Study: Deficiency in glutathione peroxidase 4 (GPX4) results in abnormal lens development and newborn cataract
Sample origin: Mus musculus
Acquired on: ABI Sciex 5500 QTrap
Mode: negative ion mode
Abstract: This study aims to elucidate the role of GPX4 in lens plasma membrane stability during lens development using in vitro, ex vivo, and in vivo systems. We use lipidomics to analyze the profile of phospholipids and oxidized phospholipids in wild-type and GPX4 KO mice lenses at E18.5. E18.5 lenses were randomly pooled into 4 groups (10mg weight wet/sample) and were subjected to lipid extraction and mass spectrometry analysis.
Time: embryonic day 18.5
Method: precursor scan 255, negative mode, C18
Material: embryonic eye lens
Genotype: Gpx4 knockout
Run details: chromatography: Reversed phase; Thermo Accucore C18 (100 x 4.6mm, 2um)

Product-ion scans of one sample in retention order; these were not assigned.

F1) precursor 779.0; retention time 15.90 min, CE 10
strong (>30%): 255.3 480.2 718.4
medium (5-30%): 256.3 394.9 426.9 471.0 513.0 514.9 554.9 592.9 594.8 719.5 778.8

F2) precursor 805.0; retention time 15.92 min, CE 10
strong (>30%): 255.2 281.2 282.2 313.0 359.0 385.0 506.3 664.9 724.9 744.4 745.4 784.8 804.9
medium (5-30%): 400.9

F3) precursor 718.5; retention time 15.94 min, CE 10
strong (>30%): 255.2 323.0 494.9 534.9 575.0 618.9 699.0 718.9
medium (5-30%): 353.1 480.2 492.9 514.9 638.9 718.4

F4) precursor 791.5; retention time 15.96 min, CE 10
strong (>30%): 255.3 492.2 493.2 731.5
medium (5-30%): 256.3 392.9 403.2 467.3 474.2 475.3 484.8 494.0 503.9
weak (<5%): 526.8

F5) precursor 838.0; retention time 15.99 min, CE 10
strong (>30%): 303.2 309.0 341.0 458.0 510.0 529.9 573.8 634.0 698.0 717.9 777.9 797.9 817.8 837.9

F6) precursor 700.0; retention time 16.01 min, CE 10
strong (>30%): 424.0 494.0 579.9 591.9 619.9 679.9 699.9
medium (5-30%): 281.2 340.0 452.0 456.0 511.9 599.9 680.1

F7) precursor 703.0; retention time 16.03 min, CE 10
strong (>30%): 374.9 380.9 471.0 474.9 539.2 562.9 582.8 599.0 602.9 622.9 642.9 662.9 682.8 703.0

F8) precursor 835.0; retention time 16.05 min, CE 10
strong (>30%): 311.3 379.0 423.0 477.0 551.0 588.9 650.9 694.9 715.0 734.9 774.5 774.9 814.8 834.9

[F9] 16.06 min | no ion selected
strong (>30%): 717.9 778.8 806.1
medium (5-30%): 302.7 340.9 359.1 380.1 420.8 439.8 483.0 664.0 745.7 765.1 791.2

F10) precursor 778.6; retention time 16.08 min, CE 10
strong (>30%): 255.2 480.2 718.4
medium (5-30%): 255.7 303.0 353.1 424.9 471.0 575.0 578.8 719.2
weak (<5%): 305.0 558.8 638.9

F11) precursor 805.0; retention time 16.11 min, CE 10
strong (>30%): 255.2 281.3 333.2 425.0 480.3 560.9 580.9 598.9 724.9 744.4 744.9 745.4 764.9 785.0

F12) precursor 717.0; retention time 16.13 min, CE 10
strong (>30%): 343.1 432.9 480.9 493.0 517.0 573.0 616.9 656.9 696.9 717.0
medium (5-30%): 307.0 468.9 532.9 552.9

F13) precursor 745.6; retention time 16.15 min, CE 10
strong (>30%): 255.2 256.2 281.3 282.3 331.0 559.9 580.0 645.9 705.9 745.6 745.9
medium (5-30%): 370.0 480.3 625.9

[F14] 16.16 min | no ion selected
strong (>30%): 358.7 745.4 779.0 791.0 805.9
medium (5-30%): 322.1 439.2 448.7 520.9 554.0 593.8 690.8 717.2 751.1

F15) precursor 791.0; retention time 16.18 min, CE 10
strong (>30%): 255.2 492.2 730.4 731.5 790.9
medium (5-30%): 354.9 367.0 403.2 493.2 507.0 540.9 565.0 730.8 751.0

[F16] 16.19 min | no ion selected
strong (>30%): 778.9 806.5
medium (5-30%): 314.0 335.0 344.4 358.8 381.0 390.8 448.9 717.5 749.5 765.0 790.9 833.2

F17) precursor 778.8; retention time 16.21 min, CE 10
strong (>30%): 255.2 480.2 718.4
medium (5-30%): 382.9 395.9 455.0 514.9 554.9 564.9 580.9 624.0 658.8 758.8 778.8

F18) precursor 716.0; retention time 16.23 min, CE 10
strong (>30%): 306.0 338.0 483.9 532.1 635.9 715.9
medium (5-30%): 396.9 404.0 441.9 471.9 511.9 531.8 587.9 655.9

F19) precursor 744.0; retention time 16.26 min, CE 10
strong (>30%): 399.1 459.9 491.9 519.9 558.0 559.9 563.8 579.9 643.9 656.0 684.0 703.9 723.9 743.9

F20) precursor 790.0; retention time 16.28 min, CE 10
strong (>30%): 255.2 492.3 730.4
medium (5-30%): 403.1 406.1 456.0 457.0 458.0 466.2 474.2 563.9 585.8 669.9 789.9

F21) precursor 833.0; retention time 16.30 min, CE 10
strong (>30%): 281.2 309.3 772.5 773.5
medium (5-30%): 283.4 371.0 421.0 474.9 508.3 577.0 608.9 629.0 673.1 832.9

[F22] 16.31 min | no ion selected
strong (>30%): 359.0 718.9 778.7 806.2
medium (5-30%): 303.5 364.9 380.8 387.1 423.1 429.1 646.4 704.0 746.0 790.8

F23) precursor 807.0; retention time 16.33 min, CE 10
strong (>30%): 255.2 323.1 481.0 580.9 622.9 746.4 746.8 747.4 766.8 806.9
medium (5-30%): 508.2 522.9 594.9 706.9

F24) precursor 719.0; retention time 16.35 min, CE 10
strong (>30%): 435.0 437.9 513.0 534.9 638.9 658.9 698.9 718.9
medium (5-30%): 454.9 466.9 492.9 515.0 532.9 598.9

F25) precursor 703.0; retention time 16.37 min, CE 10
strong (>30%): 455.0 519.0 558.8 562.9 622.9 642.8 682.9 702.9
medium (5-30%): 316.9 478.9 499.0 538.9 578.9 663.1

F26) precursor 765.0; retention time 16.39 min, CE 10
strong (>30%): 405.0 417.0 466.3 481.0 500.9 518.9 520.9 540.9 558.9 601.0 704.9 724.9 744.9 764.8

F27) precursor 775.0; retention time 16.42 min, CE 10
strong (>30%): 435.0 511.0 530.9 548.9 550.9 570.9 590.9 634.8 654.9 695.0 714.9 734.9 754.9 774.9

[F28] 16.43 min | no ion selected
strong (>30%): 746.8 778.7 791.1 805.6
medium (5-30%): 314.4 319.5 341.1 359.0 399.5 427.4 553.0 686.2 703.0 718.9

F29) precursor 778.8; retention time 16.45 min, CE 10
strong (>30%): 255.2 480.2 718.4
medium (5-30%): 331.3 417.0 425.0 440.9 494.9 534.9 598.9 612.9 654.9 678.9 778.8

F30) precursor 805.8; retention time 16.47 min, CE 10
strong (>30%): 255.2 256.2 745.4
medium (5-30%): 281.3 282.3 480.3 481.1 492.0 496.0 507.4 535.9 745.8 759.7 806.0

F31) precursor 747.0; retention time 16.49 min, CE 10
strong (>30%): 414.9 458.9 464.9 474.9 488.9 502.9 510.9 562.9 626.9 666.9 686.9 706.9 727.0 746.9

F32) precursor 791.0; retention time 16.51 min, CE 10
strong (>30%): 255.2 474.2 492.3 528.9 586.9 630.9 730.4 731.0 731.5 750.9 770.9 790.8
medium (5-30%): 498.9 526.9

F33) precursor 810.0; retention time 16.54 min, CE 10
strong (>30%): 433.9 649.9 809.9
medium (5-30%): 419.0 427.9 439.9 486.0 565.9 572.0 589.9 629.9 729.9 769.9 789.9

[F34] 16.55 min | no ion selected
strong (>30%): 339.1 359.0 718.3 778.7 790.9 805.8
medium (5-30%): 323.1 371.0 379.0 406.5 425.9 488.0 745.7 751.7

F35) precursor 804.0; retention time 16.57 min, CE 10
strong (>30%): 255.2 281.2 480.2 506.2 744.4 803.9
medium (5-30%): 480.6 486.0 509.9 523.9 663.9 743.4 763.9 783.9

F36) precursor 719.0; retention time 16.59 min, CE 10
strong (>30%): 317.3 379.0 442.9 450.9 454.9 474.9 514.9 539.0 574.9 618.9 698.9 718.9
medium (5-30%): 473.0 598.9

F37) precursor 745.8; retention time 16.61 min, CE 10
strong (>30%): 462.1 519.9 561.9 581.9 588.0 622.0 646.0 685.9 725.9 745.5 745.9
medium (5-30%): 281.2 565.9 705.8

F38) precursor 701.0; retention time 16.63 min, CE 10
strong (>30%): 355.0 466.9 560.9 580.9 620.9 680.9 700.9
medium (5-30%): 315.1 345.0 428.9 494.9 496.9 516.9 640.9

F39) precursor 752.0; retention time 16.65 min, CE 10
strong (>30%): 435.9 467.9 527.9 551.9 567.9 612.0 651.9 691.9 711.9 731.9 751.9 752.1
medium (5-30%): 324.0 581.9

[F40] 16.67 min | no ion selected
strong (>30%): 779.0 805.6
medium (5-30%): 322.8 340.3 355.2 382.2 398.1 419.0 718.1 746.0 751.9 764.1 791.0 858.0

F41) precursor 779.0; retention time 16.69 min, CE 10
strong (>30%): 255.2 421.1 480.2 515.0 554.9 575.0 585.6 595.0 612.9 698.9 718.9 719.5 738.9 778.9

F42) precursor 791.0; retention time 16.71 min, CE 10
strong (>30%): 255.2 478.9 492.2 493.4 566.9 586.9 606.9 610.8 630.9 790.9
medium (5-30%): 369.0 482.9 690.9 710.9

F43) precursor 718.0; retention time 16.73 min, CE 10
strong (>30%): 697.9 717.9
medium (5-30%): 255.2 362.0 453.9 474.0 518.0 533.9 554.0 557.9 617.9 637.9 658.0 677.9

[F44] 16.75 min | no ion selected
strong (>30%): 358.9 367.9 745.1 778.5 805.0
medium (5-30%): 322.4 339.5 379.0 385.3 404.6 420.1 506.0 647.7 717.4

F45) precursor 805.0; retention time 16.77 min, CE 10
strong (>30%): 255.3 281.2 351.0 405.0 461.0 496.9 521.0 602.9 645.0 664.9 705.0 744.8 745.4 804.8

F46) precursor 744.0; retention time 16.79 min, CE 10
strong (>30%): 460.0 480.2 683.9 703.8 724.0 743.9
medium (5-30%): 371.1 396.0 462.0 499.9 579.9 603.9 635.9 643.9

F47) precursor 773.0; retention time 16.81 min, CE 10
strong (>30%): 303.0 343.1 438.9 460.9 568.9 588.9 612.9 632.9 672.8 712.9 752.9 772.9
medium (5-30%): 423.0 496.8

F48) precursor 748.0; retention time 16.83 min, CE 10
strong (>30%): 412.0 475.9 647.9 687.9 727.9 747.9
medium (5-30%): 317.1 364.1 387.0 479.9 519.9 583.9 667.8 707.9

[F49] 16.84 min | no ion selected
strong (>30%): 313.6 343.8 363.0 388.3 405.8 718.3 778.3 790.9 805.4
medium (5-30%): 355.7 359.1 380.9 398.9 704.7

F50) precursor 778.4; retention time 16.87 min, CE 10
strong (>30%): 255.2 480.2 718.4
medium (5-30%): 333.2 413.9 462.2 474.0 520.9 553.8 633.9 697.9
weak (<5%): 255.6 314.0 441.0

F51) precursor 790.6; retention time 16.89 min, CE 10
strong (>30%): 492.2 730.4
medium (5-30%): 255.2 339.1 375.0 389.0 403.2 474.3 525.0 564.8 604.9 606.9 730.8 750.9

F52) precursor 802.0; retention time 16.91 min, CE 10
strong (>30%): 402.2 422.1 423.9 516.0 558.0 575.8 615.9 622.0 696.1 721.9 741.9 761.8 781.9 801.9

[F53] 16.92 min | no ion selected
strong (>30%): 321.0 718.7 746.9 778.8 805.8
medium (5-30%): 342.5 355.4 366.5 385.4 422.1 481.4 533.8 763.8 790.7

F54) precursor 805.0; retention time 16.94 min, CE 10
strong (>30%): 255.2 281.2 281.4 435.0 454.9 541.0 552.9 556.9 576.9 589.0 665.0 744.5 745.5 804.8

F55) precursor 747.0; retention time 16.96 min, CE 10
strong (>30%): 311.1 351.0 467.0 473.0 522.9 542.9 560.9 563.0 602.9 606.9 660.8 686.9 706.9 746.8

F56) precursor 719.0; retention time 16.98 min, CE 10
strong (>30%): 404.9 423.3 429.0 434.9 448.9 455.0 474.9 514.9 534.9 578.8 598.9 618.9 698.9 718.9

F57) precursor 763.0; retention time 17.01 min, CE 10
strong (>30%): 335.0 373.0 391.0 430.9 472.9 514.9 518.9 539.0 662.9 678.9 682.9 716.5 742.9 762.9

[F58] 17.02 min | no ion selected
strong (>30%): 717.5 761.6 778.5
medium (5-30%): 323.2 359.0 375.5 406.1 459.0 503.0 674.5 704.8 744.8 764.0 804.9

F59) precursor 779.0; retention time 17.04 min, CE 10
strong (>30%): 255.2 317.1 331.0 397.0 466.9 491.0 506.9 514.9 559.0 614.9 651.0 719.5 739.0 778.9

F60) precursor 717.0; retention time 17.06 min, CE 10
strong (>30%): 335.0 368.9 389.0 395.0 428.9 446.9 453.0 468.9 488.9 513.0 532.9 593.0 677.0 716.9
